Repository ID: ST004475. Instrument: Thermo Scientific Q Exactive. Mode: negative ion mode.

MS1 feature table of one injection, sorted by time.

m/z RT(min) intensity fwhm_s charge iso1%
254.959 9.76 9.3e4 25 - -
123.947 9.76 7.6e4 5 - -
292.915 9.76 5.1e4 17 - -
263.475 9.76 4.3e4 13 - -
195.035 9.76 4.3e4 7 - -
182.922 9.77 3.0e4 10 - -
140.964 9.78 1.7e5 7 - -
123.858 9.78 7.8e4 5 - -
125.855 9.78 5.7e4 5 - -
125.945 9.78 5.6e4 5 - -
194.860 9.78 4.3e4 5 - -
118.994 9.78 4.2e4 5 - -
138.971 9.78 3.7e4 49 - -
83.001 9.78 3.4e4 5 - -
527.970 9.79 1.1e5 14 - -
122.033 9.80 1.4e5 4 - -
293.486 9.80 4.3e4 11 - -
625.947 9.81 4.5e4 11 - -
334.880 9.81 3.5e4 24 - -
701.942 9.81 3.4e4 10 - -
78.937 9.82 2.0e5 6 - -
402.011 9.86 4.4e4 10 - -
273.002 9.87 1.1e5 7 - -
123.036 9.88 3.3e4 7 - -
78.937 9.89 1.6e5 6 - -
254.913 9.89 7.2e4 48 - -
123.858 9.89 5.9e4 6 - -
123.947 9.89 5.5e4 5 - -
83.001 9.89 3.9e4 5 - -
118.994 9.90 4.9e4 5 - -
164.021 9.91 5.2e4 27 - -
532.841 9.92 4.9e4 39 - -
122.025 9.92 4.1e4 7 - -
105.955 9.95 1.6e5 9 - -
115.004 9.95 7.6e4 7 - -
78.981 9.96 1.4e5 7 - -
141.070 9.97 2.0e5 6 - -
182.922 9.97 3.3e4 7 - -
78.936 10.01 1.3e5 7 - -
83.050 10.01 3.1e4 6 - -
140.963 10.02 2.1e5 7 - -
434.864 10.02 6.4e4 48 - -
456.846 10.02 3.2e4 26 - -
294.993 10.03 3.7e4 26 - -
337.040 10.03 3.5e4 24 - -
121.039 10.04 3.5e4 10 - -
125.945 10.07 4.1e4 22 - -
141.071 10.08 1.8e5 6 - -
78.937 10.08 9.2e4 5 - -
96.939 10.08 6.5e4 5 - -
123.859 10.08 4.4e4 4 - -
118.994 10.08 4.1e4 4 - -
83.001 10.08 3.6e4 4 - -
140.963 10.10 2.0e5 4 - -
336.887 10.10 1.1e5 38 - -
141.070 10.11 2.0e5 5 - -
115.004 10.11 6.9e4 8 - -
96.939 10.17 2.9e5 5 - -
105.955 10.17 1.3e5 5 - -
380.544 10.18 5.0e4 10 - -
119.077 10.18 4.3e4 14 - -
402.995 10.19 7.1e4 16 - -
159.965 10.20 2.6e5 44 - -
482.961 10.20 2.4e5 15 1 15
259.022 10.20 3.5e4 10 - -
83.001 10.21 4.0e4 13 - -
140.964 10.22 2.1e5 11 - -
240.977 10.22 3.3e4 16 - -
97.000 10.25 3.6e5 10 - -
378.013 10.26 6.7e4 20 - -
123.858 10.26 4.4e4 13 - -
83.049 10.26 3.9e4 15 - -
399.995 10.28 4.3e4 21 - -
475.989 10.28 3.3e4 23 - -
362.039 10.29 3.3e4 32 - -
122.985 10.30 1.0e5 27 - -
104.021 10.33 8.8e4 171 - -
115.004 10.33 7.8e4 14 - -
97.000 10.34 2.8e5 3 - -
169.046 10.34 8.1e4 32 1 20
324.083 10.35 4.3e4 30 - -
244.084 10.36 3.9e4 20 - -
119.076 10.37 5.4e4 22 - -
140.963 10.38 2.1e5 2 - -
96.939 10.41 2.4e5 11 - -
105.955 10.41 1.7e5 11 - -
125.855 10.41 4.2e4 27 - -
119.076 10.46 5.2e4 17 - -
669.059 10.47 2.5e5 11 1 29
334.026 10.47 1.7e5 13 2 29
182.922 10.47 5.6e4 36 - -
305.571 10.47 5.2e4 10 - -
136.862 10.47 4.7e4 37 - -
613.139 10.47 3.3e4 12 - -
335.025 10.47 3.3e4 13 - -
105.955 10.48 2.0e5 4 - -
156.912 10.48 3.6e4 16 - -
123.947 10.49 6.8e4 8 - -
123.859 10.49 5.1e4 5 - -
125.946 10.49 4.3e4 4 - -
83.001 10.49 3.3e4 5 - -
672.058 10.49 3.1e4 12 - -
173.104 10.50 3.6e5 37 - -
612.148 10.50 1.1e5 11 - -
333.531 10.50 8.9e4 11 - -
247.843 10.50 5.9e4 10 - -
671.055 10.50 4.1e4 12 - -
159.887 10.50 3.5e4 20 - -
305.069 10.51 2.3e5 12 - -
136.863 10.51 1.7e5 24 - -
245.845 10.51 7.3e4 8 - -
125.945 10.51 5.2e4 14 - -
633.126 10.51 3.1e4 9 - -
79.957 10.53 7.5e4 19 - -
140.963 10.54 2.1e5 9 - -
165.038 10.55 5.2e4 164 - -
85.004 10.55 4.2e4 107 - -
111.947 10.55 3.3e4 16 - -
141.070 10.57 2.0e5 8 - -
121.032 10.59 7.8e4 4 - -
742.068 10.61 1.5e5 10 1 23
118.994 10.62 4.5e4 4 - -
123.858 10.62 4.5e4 4 - -
226.801 10.63 3.6e4 139 - -
96.939 10.67 2.1e5 14 - -
118.993 10.67 5.4e4 11 - -
194.906 10.67 4.4e4 48 - -
481.977 10.67 3.0e4 17 - -
141.071 10.70 2.2e5 24 - -
97.000 10.70 1.7e5 10 - -
124.984 10.71 3.1e4 150 - -
78.937 10.72 3.9e4 17 - -
96.939 10.73 1.6e5 7 - -
105.017 10.77 1.8e5 176 - -
97.000 10.78 1.5e5 18 - -
423.030 10.80 6.1e4 22 - -
156.999 10.81 6.2e4 98 - -
96.960 10.83 1.9e5 4 - -
105.955 10.84 1.2e5 7 - -
140.964 10.85 2.0e5 10 - -
119.077 10.85 4.0e4 11 - -
96.960 10.90 1.8e5 27 - -
141.070 10.91 1.7e5 6 - -
123.858 10.93 3.3e4 17 - -
118.994 10.95 4.6e4 17 - -
83.001 10.95 4.0e4 17 - -
140.963 11.00 2.0e5 3 - -
96.939 11.01 1.2e5 5 - -
140.964 11.03 1.8e5 2 - -
105.955 11.03 1.1e5 9 - -
140.964 11.04 1.9e5 4 - -
121.073 11.05 3.9e4 5 - -
121.039 11.05 3.9e4 37 - -
141.071 11.06 2.1e5 4 - -
97.000 11.06 1.2e5 4 - -
119.077 11.06 5.1e4 27 - -
83.049 11.06 4.5e4 34 - -
141.071 11.10 2.0e5 8 - -
105.955 11.10 1.2e5 8 - -
115.004 11.10 6.0e4 13 - -
140.962 11.10 4.6e4 3 - -
535.084 11.11 8.3e4 11 2 42
119.077 11.11 4.6e4 5 - -
140.963 11.12 2.0e5 4 - -
83.050 11.12 3.4e4 7 - -
140.964 11.16 2.0e5 8 - -
96.939 11.16 1.1e5 16 - -
118.994 11.16 4.6e4 11 - -
105.955 11.21 1.0e5 4 - -
83.001 11.23 4.5e4 11 - -
97.000 11.25 1.0e5 8 - -
105.955 11.27 1.1e5 6 - -
141.071 11.28 1.9e5 5 - -
97.001 11.28 8.9e4 10 - -
83.050 11.31 3.2e4 3 - -
140.963 11.32 2.0e5 14 - -
96.939 11.32 9.7e4 11 - -
118.993 11.32 4.8e4 16 - -
83.001 11.32 4.5e4 16 - -
140.964 11.44 1.1e5 2 - -
105.955 11.44 9.9e4 9 - -
96.940 11.44 5.2e4 2 - -
97.001 11.47 5.5e4 2 - -
227.101 11.49 5.0e4 37 - -
105.955 11.53 1.0e5 6 - -
119.076 11.53 4.7e4 9 - -
141.070 11.54 1.9e5 18 - -
140.964 11.61 2.0e5 8 - -
96.939 11.62 8.3e4 8 - -
118.994 11.62 4.8e4 19 - -
83.001 11.62 4.4e4 11 - -
121.039 11.63 4.0e4 16 - -
121.073 11.63 4.0e4 5 - -
86.025 11.63 3.9e4 4 - -
74.024 11.64 8.7e4 7 - -
105.955 11.67 1.1e5 6 - -
96.939 11.67 7.6e4 18 - -
141.071 11.70 1.9e5 14 - -
97.000 11.71 7.6e4 9 - -
105.955 11.73 1.0e5 5 - -
140.964 11.75 1.9e5 9 - -
179.038 11.76 2.8e5 151 - -
181.947 11.78 5.3e4 232 - -
83.001 11.79 4.4e4 14 - -
140.963 11.82 1.2e5 4 - -
105.955 11.84 1.0e5 5 - -
118.994 11.84 4.3e4 6 - -
83.050 11.84 3.5e4 9 - -
105.955 11.89 8.9e4 3 - -
123.989 11.92 6.5e4 291 - -
96.939 11.95 6.8e4 19 - -
105.955 12.05 1.0e5 29 - -
118.994 12.09 4.8e4 19 - -
121.039 12.10 3.3e4 15 - -
140.964 12.12 1.9e5 14 - -
96.939 12.17 6.4e4 19 - -
83.001 12.17 4.5e4 19 - -
143.991 12.19 6.9e4 83 - -
141.070 12.20 1.7e5 10 1 6
98.974 12.23 4.1e4 5 - -
179.038 12.26 2.8e5 42 - -
182.922 12.26 5.4e4 54 - -
141.071 12.31 2.2e5 32 - -
140.964 12.33 1.6e5 2 - -
97.000 12.34 6.8e4 2 - -
83.049 12.34 4.7e4 36 - -
121.039 12.36 4.2e4 15 - -
140.963 12.38 2.1e5 5 - -
96.939 12.38 7.6e4 11 - -
83.001 12.38 4.8e4 17 - -
156.999 12.40 6.2e4 92 - -
277.129 12.41 4.0e4 192 - -
97.000 12.44 7.4e4 7 - -
218.006 12.46 8.0e4 121 - -
140.963 12.49 2.3e5 8 1 5
148.906 12.51 1.3e5 18 - -
105.955 12.52 1.1e5 9 - -
118.994 12.52 4.7e4 10 - -
119.077 12.52 4.2e4 10 - -
83.049 12.52 3.8e4 10 - -
121.039 12.54 3.8e4 8 - -
122.033 12.57 1.7e5 23 - -
115.004 12.57 8.2e4 37 - -
182.922 12.57 4.2e4 23 - -
105.955 12.58 1.1e5 4 - -
200.955 12.58 3.9e4 293 - -
260.892 12.60 4.7e4 167 - -
123.858 12.60 3.3e4 23 - -
141.070 12.61 2.2e5 2 - -
201.025 12.61 1.6e5 193 - -
260.976 12.61 1.1e5 296 - -
140.964 12.64 2.2e5 4 - -
122.033 12.68 1.7e5 8 - -
97.000 12.68 7.1e4 7 - -
119.076 12.68 5.1e4 17 - -
123.946 12.68 3.4e4 31 - -
106.024 12.68 3.1e4 44 - -
141.070 12.69 2.3e5 4 1 5
282.958 12.69 8.8e4 104 - -
204.971 12.69 6.0e4 85 - -
156.999 12.70 5.3e4 12 - -
83.001 12.72 4.3e4 26 - -
122.033 12.74 1.7e5 8 - -
99.926 12.74 1.7e5 50 - -
121.039 12.74 3.6e4 10 - -
105.955 12.75 1.2e5 10 - -
140.964 12.76 2.1e5 7 - -
97.001 12.76 6.0e4 7 - -
141.071 12.78 2.1e5 6 - -
205.072 12.78 5.1e4 38 - -
105.955 12.79 1.2e5 10 - -
246.981 12.79 4.2e4 82 - -
148.906 12.81 1.1e5 21 - -
162.960 12.81 5.7e4 74 - -
224.916 12.81 3.5e4 89 - -
175.061 12.82 7.8e4 49 - -
123.858 12.82 3.2e4 14 - -
141.070 12.84 1.8e5 5 - -
143.916 12.84 1.4e5 45 - -
119.077 12.84 5.2e4 11 - -
191.056 12.85 6.7e4 25 - -
156.998 12.85 5.1e4 2 - -
132.982 12.85 5.0e4 35 - -
115.004 12.86 1.1e5 11 - -
115.004 12.89 1.1e5 7 - -
98.972 12.89 6.0e4 10 - -
177.040 12.89 5.5e4 17 - -
203.056 12.89 3.1e4 31 - -
96.976 12.90 6.8e4 33 - -
189.040 12.90 3.8e4 11 - -
96.939 12.91 8.0e4 5 - -
118.994 12.91 5.0e4 6 - -
83.049 12.96 3.5e4 12 - -
175.025 12.96 3.3e4 10 - -
141.071 12.97 1.7e5 10 - -
97.000 12.97 1.0e5 7 - -
105.955 12.97 9.9e4 3 - -
156.999 12.98 7.0e4 9 - -
119.077 13.01 4.4e4 6 - -
194.906 13.02 1.1e5 19 - -
105.955 13.02 8.1e4 5 - -
97.000 13.03 1.1e5 8 - -
140.963 13.04 1.0e5 5 - -
114.934 13.04 3.6e4 20 - -
158.939 13.05 2.4e5 20 - -
174.947 13.05 1.3e5 47 - -
160.935 13.05 1.2e5 18 - -
134.895 13.06 1.2e5 21 - -
111.009 13.06 8.9e4 26 - -
156.998 13.06 7.6e4 4 - -
192.023 13.06 7.0e4 16 1 24
136.892 13.06 3.9e4 20 - -
117.929 13.07 7.9e4 16 - -
159.939 13.07 5.6e4 19 - -
196.895 13.07 4.0e4 13 - -
121.039 13.08 4.3e4 15 - -
176.936 13.09 9.6e4 27 - -
314.905 13.09 5.8e4 27 - -
336.887 13.09 5.8e4 34 - -
194.946 13.10 2.1e5 31 - -
140.964 13.10 1.6e5 15 - -
96.939 13.10 1.2e5 9 - -
105.955 13.10 6.8e4 6 - -
83.001 13.10 4.0e4 17 - -
118.994 13.11 5.0e4 17 - -
156.998 13.12 7.0e4 3 - -
98.974 13.12 6.8e4 46 - -
159.965 13.14 5.1e4 27 - -
148.906 13.15 7.4e4 2 - -
141.070 13.16 1.7e5 11 - -
97.000 13.16 1.1e5 12 - -
156.998 13.16 7.2e4 4 - -
122.033 13.20 1.9e5 27 - -
148.906 13.20 8.2e4 4 - -
99.009 13.20 6.4e4 86 - -
141.071 13.21 1.7e5 7 - -
120.988 13.21 3.6e4 2 - -
97.000 13.22 1.0e5 7 - -
105.955 13.24 7.6e4 6 - -
140.964 13.25 1.6e5 7 - -
96.939 13.25 9.8e4 7 - -
156.998 13.27 7.0e4 4 - -
121.039 13.27 3.4e4 6 - -
141.070 13.29 1.6e5 11 - -
97.000 13.29 9.1e4 10 - -
121.039 13.30 3.6e4 3 - -
148.906 13.32 8.2e4 5 - -
96.939 13.34 9.1e4 9 - -
105.955 13.34 7.8e4 6 - -
83.001 13.34 3.9e4 15 - -
140.964 13.35 1.6e5 4 - -
121.039 13.36 3.2e4 3 - -
148.906 13.40 8.3e4 4 - -
118.994 13.40 5.8e4 16 - -
140.963 13.41 1.7e5 11 - -
105.955 13.41 8.9e4 4 - -
119.076 13.48 5.9e4 8 - -
83.049 13.48 4.0e4 35 - -
97.000 13.49 7.7e4 9 - -
148.906 13.51 7.1e4 8 - -
105.955 13.53 7.8e4 7 - -
141.070 13.55 1.7e5 8 - -
96.939 13.56 6.9e4 6 - -
121.039 13.59 3.5e4 8 - -
105.955 13.62 7.8e4 8 - -
121.032 13.63 2.7e5 11 - -
101.061 13.66 1.0e5 258 - -
96.939 13.66 6.6e4 9 - -
141.071 13.68 1.7e5 4 - -
148.906 13.70 7.2e4 9 - -
74.024 13.71 1.7e5 4 - -
140.964 13.71 1.6e5 10 - -
106.041 13.71 1.1e5 7 - -
116.035 13.71 1.0e5 3 - -
105.955 13.71 7.9e4 7 - -
124.040 13.71 7.1e4 4 - -
130.051 13.71 6.7e4 3 - -
124.052 13.71 6.4e4 3 - -
130.061 13.71 6.3e4 4 - -
86.025 13.71 5.6e4 3 - -
117.075 13.71 3.5e4 4 - -
118.051 13.71 3.4e4 4 - -
158.082 13.71 3.3e4 5 - -
102.056 13.72 1.6e5 4 - -
184.098 13.72 1.5e5 4 - -
181.062 13.72 4.7e4 4 - -
97.041 13.72 4.6e4 6 - -
125.036 13.72 3.7e4 4 - -
156.998 13.73 9.4e4 38 - -
148.906 13.77 7.5e4 4 - -
105.955 13.80 8.1e4 11 - -
141.071 13.81 1.6e5 6 - -
176.984 13.82 3.1e4 139 - -
148.906 13.87 8.1e4 5 - -
97.000 13.90 5.9e4 34 - -
105.017 13.92 3.4e5 3 - -
140.963 13.92 3.2e5 8 - -
130.051 13.92 2.7e5 3 - -
141.070 13.92 2.4e5 4 - -
158.082 13.92 1.9e5 3 - -
